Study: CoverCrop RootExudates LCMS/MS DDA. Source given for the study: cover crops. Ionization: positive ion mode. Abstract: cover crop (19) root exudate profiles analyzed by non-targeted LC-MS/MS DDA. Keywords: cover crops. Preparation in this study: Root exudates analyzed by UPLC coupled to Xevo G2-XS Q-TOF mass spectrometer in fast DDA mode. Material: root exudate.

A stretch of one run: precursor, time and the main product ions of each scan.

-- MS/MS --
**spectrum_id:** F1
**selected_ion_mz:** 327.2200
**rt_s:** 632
(57.0724,83)
(94.0658,16)
(103.0245,16)
(171.0917,20)
(185.1026,24)
(217.8842,24)
(225.0760,30)
(249.1689,29)
(267.1796,35)
(281.1406,19)
(285.2346,100)
(286.2168,18)
(287.2500,27)
(309.1757,42)

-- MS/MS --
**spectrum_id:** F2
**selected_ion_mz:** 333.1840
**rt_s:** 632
(107.0554,34)
(118.0803,53)
(121.1003,31)
(139.0883,31)
(150.0469,38)
(189.0722,38)
(211.0681,66)
(219.0934,41)
(263.1123,33)
(281.2270,38)
(283.2454,53)
(284.2471,36)
(292.2512,100)
(318.2004,64)

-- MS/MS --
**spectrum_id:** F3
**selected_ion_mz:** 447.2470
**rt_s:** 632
(119.0977,97)
(174.0006,62)
(224.9674,72)
(242.1212,83)
(265.1850,57)
(270.1483,100)
(275.2110,57)
(295.2251,62)
(301.1183,91)
(384.2915,66)
(404.3221,64)
(406.2295,76)
(407.2591,66)
(429.4395,62)

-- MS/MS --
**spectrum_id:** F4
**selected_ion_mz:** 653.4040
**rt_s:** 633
(137.0197,21)
(200.1382,100)
(238.1185,19)
(293.7285,27)
(301.2672,29)
(306.2548,24)
(325.1925,20)
(387.1824,20)
(437.3149,21)
(512.4033,71)
(540.4247,20)
(574.3163,21)
(624.2926,22)
(638.2150,48)

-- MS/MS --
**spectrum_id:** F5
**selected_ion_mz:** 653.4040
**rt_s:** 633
(137.1307,70)
(175.0700,100)
(217.0463,100)
(241.1876,70)
(313.2757,90)
(337.2145,90)
(366.2867,83)
(381.0981,70)
(390.2376,70)
(432.1231,80)
(513.3920,80)
(520.2603,80)
(613.1445,77)
(618.2896,97)

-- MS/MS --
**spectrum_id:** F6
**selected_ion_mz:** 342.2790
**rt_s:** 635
(149.0476,32)
(172.1076,26)
(195.1223,24)
(209.1340,24)
(213.1713,24)
(217.1357,24)
(237.1323,41)
(259.0611,25)
(259.0938,51)
(284.1606,39)
(301.2444,100)
(302.2522,29)
(307.1955,39)
(326.2192,27)

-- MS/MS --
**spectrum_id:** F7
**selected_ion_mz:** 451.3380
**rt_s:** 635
(89.0587,100)
(113.1355,40)
(133.0905,66)
(151.1549,49)
(279.2524,39)
(295.1606,41)
(304.2701,67)
(325.1983,35)
(393.2491,44)
(397.2088,40)
(411.1993,55)
(411.3229,77)
(442.1318,43)
(451.3436,35)

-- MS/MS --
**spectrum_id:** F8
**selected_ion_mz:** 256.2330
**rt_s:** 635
(81.0713,10)
(98.0461,11)
(102.0927,42)
(116.1090,100)
(130.1215,28)
(130.1297,53)
(131.1322,25)
(151.0456,16)
(153.0701,11)
(159.1111,16)
(159.1260,31)
(172.1052,13)
(172.9961,11)
(211.0500,10)

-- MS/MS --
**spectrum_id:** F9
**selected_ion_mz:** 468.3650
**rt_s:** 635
(89.0585,27)
(89.0650,60)
(110.1092,42)
(133.0867,39)
(172.1801,37)
(177.1105,35)
(311.9850,28)
(313.1795,34)
(386.1865,77)
(387.1777,100)
(388.1868,52)
(411.2021,30)
(427.2882,45)
(441.3031,27)

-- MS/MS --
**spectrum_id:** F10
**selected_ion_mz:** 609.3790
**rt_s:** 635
(155.1127,6)
(278.2245,4)
(467.3725,7)
(468.3750,100)
(469.3693,5)

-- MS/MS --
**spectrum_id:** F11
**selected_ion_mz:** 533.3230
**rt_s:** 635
(151.0765,42)
(156.1095,37)
(235.0659,35)
(316.9633,43)
(339.3067,33)
(420.7334,41)
(429.3327,36)
(431.1675,34)
(435.2603,40)
(471.3398,36)
(488.2151,49)
(489.8018,49)
(493.3262,41)
(510.9742,100)

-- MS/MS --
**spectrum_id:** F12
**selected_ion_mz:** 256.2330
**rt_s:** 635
(57.0721,49)
(81.0738,17)
(95.0529,44)
(102.0898,38)
(102.0968,35)
(116.1068,100)
(130.1218,96)
(130.1295,31)
(145.1057,28)
(147.1218,17)
(158.1525,32)
(158.1614,17)
(164.0550,29)
(226.0622,22)

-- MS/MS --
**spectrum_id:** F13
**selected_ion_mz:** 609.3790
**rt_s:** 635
(155.1095,6)
(402.2575,4)
(467.3754,13)
(468.3788,100)
(469.3770,21)
(469.3979,6)
(569.2155,4)
(588.0184,8)

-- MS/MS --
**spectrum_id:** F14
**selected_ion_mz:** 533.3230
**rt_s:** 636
(133.0916,69)
(153.1372,49)
(235.1011,37)
(256.1532,34)
(373.3062,35)
(391.2350,51)
(394.2354,46)
(445.3745,42)
(463.7515,61)
(471.3441,54)
(485.9716,100)
(492.3149,39)
(493.2843,38)
(511.3412,33)

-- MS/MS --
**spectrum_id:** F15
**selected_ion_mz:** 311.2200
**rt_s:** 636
(77.0077,45)
(77.0110,90)
(79.0622,87)
(95.0863,93)
(109.1029,100)
(135.1197,49)
(177.1673,85)
(179.1870,38)
(189.1664,69)
(216.0747,62)
(218.1941,41)
(226.1639,40)
(233.0833,53)
(259.0798,44)

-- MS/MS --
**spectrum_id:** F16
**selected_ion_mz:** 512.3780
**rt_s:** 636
(89.0621,52)
(98.1089,25)
(133.0836,100)
(194.0564,40)
(256.0993,41)
(256.2614,24)
(304.2338,30)
(315.2389,29)
(327.2030,34)
(341.3026,27)
(450.2027,28)
(471.3601,37)
(472.2324,39)
(490.9163,31)

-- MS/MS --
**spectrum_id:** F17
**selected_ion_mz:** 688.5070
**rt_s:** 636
(83.0803,11)
(89.0591,48)
(133.0801,18)
(133.0884,100)
(134.0963,18)
(169.1997,15)
(177.1134,44)
(221.1391,15)
(257.2523,39)
(503.3084,15)
(620.1539,15)
(648.2583,13)
(671.4973,14)
(688.5114,16)

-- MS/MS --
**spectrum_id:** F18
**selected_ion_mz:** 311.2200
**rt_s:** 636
(83.0176,59)
(95.0866,100)
(97.1010,50)
(109.1041,35)
(121.1015,31)
(121.1100,58)
(123.1178,52)
(123.1248,37)
(137.1271,38)
(137.1404,36)
(205.1997,61)
(214.1233,42)
(224.1475,39)
(227.1656,37)

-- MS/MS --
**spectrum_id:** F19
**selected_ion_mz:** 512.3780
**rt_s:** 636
(89.0560,23)
(89.0654,100)
(133.0819,21)
(133.0879,20)
(135.0859,27)
(161.0720,19)
(177.1124,21)
(200.2069,17)
(249.1318,23)
(311.1132,16)
(406.8154,20)
(471.3039,16)
(472.1913,19)
(495.2617,26)

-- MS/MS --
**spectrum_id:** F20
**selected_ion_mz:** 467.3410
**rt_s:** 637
(83.0847,19)
(85.1048,12)
(95.0899,37)
(109.1018,100)
(111.0835,15)
(123.1129,15)
(123.1215,14)
(133.0906,21)
(139.1533,12)
(155.1084,38)
(213.1503,12)
(385.1782,77)
(385.1972,14)
(386.1866,29)

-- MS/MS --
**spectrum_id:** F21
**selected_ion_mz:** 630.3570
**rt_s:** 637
(164.0095,5)
(489.3572,100)
(490.3606,25)
(507.3725,4)
(587.3326,94)
(588.3391,28)
(612.3673,38)
(613.3690,7)

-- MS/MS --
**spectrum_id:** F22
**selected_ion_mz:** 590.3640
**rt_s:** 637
(180.1382,46)
(198.1526,33)
(248.2101,17)
(278.1099,16)
(278.1275,15)
(292.1958,23)
(296.1314,18)
(313.2675,18)
(313.2773,47)
(334.1369,22)
(334.1548,25)
(352.1521,100)
(555.2608,16)
(590.3593,11)

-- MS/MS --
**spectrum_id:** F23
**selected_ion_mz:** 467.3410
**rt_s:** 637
(67.0545,18)
(81.0768,9)
(83.0804,9)
(83.0866,14)
(85.1075,10)
(95.0883,16)
(109.1010,100)
(119.0925,11)
(137.0604,9)
(137.0988,14)
(155.1070,18)
(189.1627,9)
(385.1782,66)
(427.2672,9)

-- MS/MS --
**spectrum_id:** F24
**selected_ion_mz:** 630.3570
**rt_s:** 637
(489.3551,100)
(490.3605,18)
(507.3670,5)
(507.3850,4)
(587.3320,80)
(588.3357,12)
(612.3667,38)
(613.3654,9)

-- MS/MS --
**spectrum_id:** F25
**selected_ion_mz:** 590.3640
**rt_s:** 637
(133.1051,12)
(180.1379,28)
(278.1178,26)
(279.1177,17)
(292.8389,14)
(296.1291,12)
(296.1391,16)
(303.1983,30)
(313.2830,33)
(316.2535,12)
(334.1407,46)
(352.1540,100)
(492.4033,11)
(508.4995,12)

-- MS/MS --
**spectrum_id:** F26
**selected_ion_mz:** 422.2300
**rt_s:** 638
(81.0707,12)
(84.0834,10)
(85.1039,12)
(98.0214,17)
(98.0291,32)
(116.0433,13)
(179.9931,10)
(270.9772,13)
(281.1894,19)
(322.2642,42)
(322.2841,100)
(322.2961,24)
(323.2797,14)
(324.2880,29)

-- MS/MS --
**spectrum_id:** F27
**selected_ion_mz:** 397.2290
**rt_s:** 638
(97.0409,40)
(139.1142,40)
(148.0792,42)
(151.0387,42)
(168.1152,85)
(197.1360,57)
(226.1418,53)
(258.1476,60)
(315.2643,65)
(351.2702,45)
(356.2122,67)
(357.1533,100)
(368.3568,95)
(380.2766,45)

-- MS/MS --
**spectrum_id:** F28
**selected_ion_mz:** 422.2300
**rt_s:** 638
(80.0193,13)
(84.0501,12)
(85.1056,10)
(98.0286,29)
(179.9946,11)
(294.2729,9)
(295.2888,8)
(322.2747,100)
(323.2782,8)
(324.2867,10)
(341.1780,9)
(375.3067,8)
(404.2445,31)
(405.2625,8)

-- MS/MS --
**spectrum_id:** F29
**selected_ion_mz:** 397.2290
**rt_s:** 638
(84.9586,41)
(113.1341,35)
(117.0713,39)
(133.0990,33)
(183.0136,38)
(218.1113,36)
(225.1713,42)
(230.0736,38)
(266.0751,37)
(277.1224,49)
(281.1236,65)
(357.1735,100)
(357.2306,70)
(361.2843,39)

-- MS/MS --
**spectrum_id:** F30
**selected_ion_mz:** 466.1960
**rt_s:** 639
(101.1090,8)
(224.9406,18)
(225.9583,8)
(243.1373,8)
(341.2380,9)
(357.1901,10)
(372.3138,22)
(384.2404,83)
(384.2652,34)
(385.1753,100)
(385.1981,29)
(398.0110,9)
(425.2711,18)
(463.2120,9)

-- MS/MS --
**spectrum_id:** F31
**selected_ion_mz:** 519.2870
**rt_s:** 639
(147.0162,21)
(219.0680,17)
(285.1478,32)
(300.0956,28)
(321.0373,19)
(386.2145,18)
(386.2528,19)
(397.1377,58)
(409.2166,18)
(438.1610,100)
(438.1822,40)
(471.9952,22)
(478.3436,23)
(514.2172,21)

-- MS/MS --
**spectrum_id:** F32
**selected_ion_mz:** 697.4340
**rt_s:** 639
(111.1047,5)
(149.1021,11)
(185.0825,6)
(323.9752,6)
(412.2823,5)
(416.1788,5)
(465.2502,5)
(477.2566,6)
(483.1898,5)
(510.2780,5)
(522.3487,6)
(579.3586,6)
(599.3805,6)
(697.4410,100)

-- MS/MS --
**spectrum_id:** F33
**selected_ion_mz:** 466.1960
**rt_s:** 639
(71.0880,10)
(95.0853,10)
(95.0918,8)
(224.9472,31)
(261.0392,6)
(340.2607,20)
(343.1636,8)
(348.3032,11)
(368.1589,7)
(384.2517,56)
(385.1672,31)
(385.1829,100)
(385.2590,10)
(403.3400,7)

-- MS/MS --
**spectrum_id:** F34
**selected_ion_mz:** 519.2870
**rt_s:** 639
(95.0521,20)
(133.0869,20)
(256.2703,21)
(289.1654,23)
(356.0275,23)
(395.1268,26)
(397.1311,100)
(438.1646,65)
(439.1655,28)
(441.3265,29)
(449.3302,22)
(479.1814,24)
(479.2689,29)
(519.2916,85)

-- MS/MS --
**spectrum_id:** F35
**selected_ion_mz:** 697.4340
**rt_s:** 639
(165.0963,61)
(419.2264,63)
(447.1375,45)
(450.3655,49)
(455.3805,100)
(464.2930,57)
(555.2653,80)
(569.2433,47)
(609.2544,45)
(611.2820,47)
(615.1289,47)
(660.3527,47)
(681.3956,49)
(683.3456,47)

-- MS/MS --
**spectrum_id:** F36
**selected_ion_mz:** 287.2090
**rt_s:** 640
(95.0842,44)
(101.0408,44)
(105.0392,72)
(133.0620,61)
(181.1040,53)
(203.0867,48)
(205.1065,93)
(218.1617,47)
(241.1553,35)
(241.1878,65)
(246.0990,36)
(257.1420,72)
(273.1495,100)
(273.1672,35)

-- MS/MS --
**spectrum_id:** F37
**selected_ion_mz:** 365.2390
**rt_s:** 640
(135.1071,8)
(135.1184,9)
(144.0470,10)
(164.1464,16)
(179.1154,19)
(249.1165,13)
(277.1339,9)
(285.1101,14)
(293.2220,24)
(325.2148,10)
(347.1878,11)
(347.2521,38)
(347.2625,100)
(348.2775,22)

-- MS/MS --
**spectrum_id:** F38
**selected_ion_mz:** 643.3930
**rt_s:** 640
(110.0659,45)
(127.0746,44)
(167.1249,45)
(266.2070,58)
(371.2372,47)
(412.2083,53)
(431.2448,100)
(443.2539,64)
(445.6675,47)
(498.7686,60)
(558.4916,60)
(584.3049,78)
(619.4117,91)
(622.3360,60)

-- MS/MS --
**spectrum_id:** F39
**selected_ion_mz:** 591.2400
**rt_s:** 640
(117.0901,27)
(184.0802,28)
(215.1526,27)
(221.1175,36)
(335.1417,27)
(336.3710,35)
(357.2176,30)
(405.3511,31)
(475.2296,28)
(488.2176,28)
(503.4224,61)
(507.7801,28)
(532.3066,29)
(556.4038,100)

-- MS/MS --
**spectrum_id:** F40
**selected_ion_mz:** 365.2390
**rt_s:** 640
(95.0884,9)
(109.0691,15)
(252.1006,7)
(277.1146,21)
(283.1288,9)
(283.8599,14)
(295.1999,9)
(308.1473,11)
(308.1749,7)
(324.2304,8)
(325.2592,14)
(347.1880,9)
(347.2639,100)
(348.2689,23)

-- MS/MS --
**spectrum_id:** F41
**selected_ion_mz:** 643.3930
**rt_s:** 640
(135.0797,17)
(274.1862,10)
(310.2383,10)
(321.2445,15)
(339.2563,9)
(433.2964,9)
(443.2399,19)
(458.3638,21)
(530.6489,21)
(559.2731,11)
(576.2762,9)
(582.2123,10)
(591.3190,12)
(643.3874,100)

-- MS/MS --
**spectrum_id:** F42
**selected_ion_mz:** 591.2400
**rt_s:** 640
(112.0855,61)
(174.1110,39)
(280.1979,82)
(294.6906,68)
(295.2183,35)
(312.2709,71)
(387.3312,82)
(423.2403,43)
(441.3466,34)
(511.2874,48)
(520.3463,65)
(551.3312,34)
(556.4246,100)
(574.3749,52)

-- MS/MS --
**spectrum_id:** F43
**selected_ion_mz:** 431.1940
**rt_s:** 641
(175.1056,44)
(182.0750,46)
(217.0871,100)
(233.1554,44)
(259.2314,43)
(303.1905,46)
(349.1790,49)
(360.2973,93)
(368.2280,46)
(385.2867,82)
(389.2981,52)
(391.2059,57)
(391.3335,100)
(414.4139,46)

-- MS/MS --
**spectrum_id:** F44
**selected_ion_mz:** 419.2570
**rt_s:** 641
(85.0652,21)
(109.0621,33)
(109.0679,44)
(113.0979,21)
(127.0745,24)
(141.0919,50)
(141.1011,28)
(155.0753,23)
(159.0550,22)
(187.0448,81)
(187.1059,31)
(201.1716,40)
(387.2592,100)
(388.2633,36)

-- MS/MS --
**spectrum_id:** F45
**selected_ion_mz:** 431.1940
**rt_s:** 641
(87.0426,59)
(95.0799,64)
(145.1017,54)
(178.1203,56)
(213.1116,92)
(227.1763,62)
(228.1481,64)
(229.1659,95)
(273.2183,87)
(314.1777,62)
(385.2664,97)
(390.2045,56)
(391.2288,100)
(406.0766,67)

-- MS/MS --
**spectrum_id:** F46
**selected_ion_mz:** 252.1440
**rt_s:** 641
(180.0859,15)
(181.0891,32)
(194.0916,21)
(194.1052,19)
(195.0991,50)
(195.1114,41)
(196.1158,58)
(208.1139,45)
(209.1195,100)
(210.1239,20)
(211.1579,14)
(212.0357,18)
(222.1297,19)
(223.1383,47)

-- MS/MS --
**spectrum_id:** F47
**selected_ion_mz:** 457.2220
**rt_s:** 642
(114.0693,51)
(121.1049,44)
(173.1435,35)
(197.1187,51)
(216.1606,34)
(275.1076,49)
(311.2124,63)
(316.2019,35)
(337.0595,35)
(345.1374,63)
(381.0969,38)
(411.2702,100)
(417.2545,71)
(429.2185,35)

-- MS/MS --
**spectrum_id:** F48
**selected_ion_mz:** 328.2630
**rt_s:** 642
(119.0907,19)
(139.1409,18)
(156.0850,13)
(187.1013,14)
(189.0350,11)
(189.0810,13)
(229.0213,18)
(240.2745,13)
(255.1158,13)
(282.1432,18)
(310.2522,18)
(311.1730,13)
(311.1911,20)
(328.2657,100)

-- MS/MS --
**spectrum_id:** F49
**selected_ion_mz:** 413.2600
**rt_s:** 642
(69.0450,29)
(72.0428,29)
(201.1343,32)
(218.9348,33)
(227.1436,46)
(231.0808,100)
(231.0921,30)
(268.1832,38)
(373.1777,55)
(373.1981,43)
(373.2233,37)
(385.2291,34)
(386.9916,31)
(396.3794,74)

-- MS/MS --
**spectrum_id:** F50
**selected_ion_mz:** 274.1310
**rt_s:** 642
(88.0755,19)
(195.0781,14)
(219.1224,17)
(231.1150,13)
(232.1229,21)
(245.1236,15)
(245.1347,40)
(245.1440,15)
(246.1390,15)
(256.2671,23)
(259.1271,100)
(259.1424,25)
(260.1538,24)
(274.1287,29)

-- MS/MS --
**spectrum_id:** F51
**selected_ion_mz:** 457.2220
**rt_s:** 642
(60.0547,18)
(95.0882,29)
(184.0506,18)
(185.1353,18)
(240.1302,34)
(269.0376,18)
(275.1094,100)
(291.2107,22)
(295.2250,53)
(311.2935,52)
(331.1074,20)
(334.8526,31)
(376.3138,30)
(414.0367,21)

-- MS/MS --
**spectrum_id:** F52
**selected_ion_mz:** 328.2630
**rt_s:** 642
(169.0228,18)
(175.1135,17)
(177.1107,21)
(184.0476,21)
(227.0932,22)
(232.1690,17)
(241.2661,31)
(241.2818,42)
(288.2706,69)
(312.1552,21)
(312.1674,29)
(312.1826,19)
(312.2029,17)
(328.2587,100)

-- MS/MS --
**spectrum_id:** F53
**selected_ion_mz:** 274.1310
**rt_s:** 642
(88.0771,8)
(160.1144,5)
(204.1071,7)
(217.1139,6)
(231.1091,15)
(231.1294,7)
(233.1393,14)
(245.1308,19)
(247.1466,8)
(259.0764,10)
(259.1044,7)
(259.1390,100)
(260.1375,12)
(274.1269,38)

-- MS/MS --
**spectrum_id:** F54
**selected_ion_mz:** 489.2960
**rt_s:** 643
(101.0649,64)
(147.0878,36)
(168.9888,47)
(174.1419,36)
(240.2657,54)
(247.1424,96)
(276.9858,51)
(313.2915,54)
(314.2333,100)
(315.1790,56)
(371.3424,42)
(397.3214,36)
(448.2777,37)
(449.3214,42)

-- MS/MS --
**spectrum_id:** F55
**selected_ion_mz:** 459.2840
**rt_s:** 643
(147.1172,61)
(157.0874,69)
(203.9068,41)
(278.2406,54)
(300.1931,44)
(317.2228,41)
(319.6685,54)
(321.2182,61)
(360.2580,49)
(379.2201,80)
(418.3092,68)
(419.2482,81)
(419.2636,75)
(419.2935,100)

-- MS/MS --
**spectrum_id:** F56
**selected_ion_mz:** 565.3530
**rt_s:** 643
(159.0439,55)
(202.0488,45)
(225.1611,53)
(226.9527,57)
(232.2043,79)
(260.0826,43)
(322.1288,64)
(414.2462,45)
(437.1529,65)
(441.7977,100)
(497.3577,48)
(525.2601,57)
(535.8789,47)
(554.5989,57)

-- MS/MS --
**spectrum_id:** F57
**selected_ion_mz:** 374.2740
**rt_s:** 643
(116.9548,20)
(198.1387,41)
(211.8639,32)
(246.2204,22)
(259.2465,22)
(262.1617,53)
(292.2432,37)
(293.1713,26)
(321.0924,28)
(329.1551,60)
(333.2332,33)
(334.2279,100)
(334.2358,51)
(356.3395,40)

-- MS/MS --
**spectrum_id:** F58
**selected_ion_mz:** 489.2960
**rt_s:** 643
(93.0689,43)
(171.0733,41)
(223.1092,53)
(233.0601,52)
(252.2063,64)
(256.1440,41)
(324.0610,78)
(366.1560,57)
(366.1959,76)
(371.2417,48)
(417.3547,57)
(424.3380,62)
(449.1494,41)
(479.2395,100)

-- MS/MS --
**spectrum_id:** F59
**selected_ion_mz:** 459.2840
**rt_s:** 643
(107.0921,77)
(124.0419,52)
(173.1038,43)
(207.1493,48)
(217.1587,74)
(224.1129,77)
(233.1424,55)
(243.1810,55)
(284.1578,81)
(301.1682,100)
(308.0618,48)
(375.2561,54)
(419.2607,62)
(429.2006,93)

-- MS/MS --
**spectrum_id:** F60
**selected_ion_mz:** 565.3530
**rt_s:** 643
(81.0697,13)
(89.0605,18)
(120.0926,32)
(209.1167,11)
(297.9928,12)
(377.2660,13)
(386.9374,13)
(441.7946,24)
(442.8078,30)
(450.1585,16)
(469.2683,12)
(481.2838,19)
(563.3892,17)
(565.3546,100)
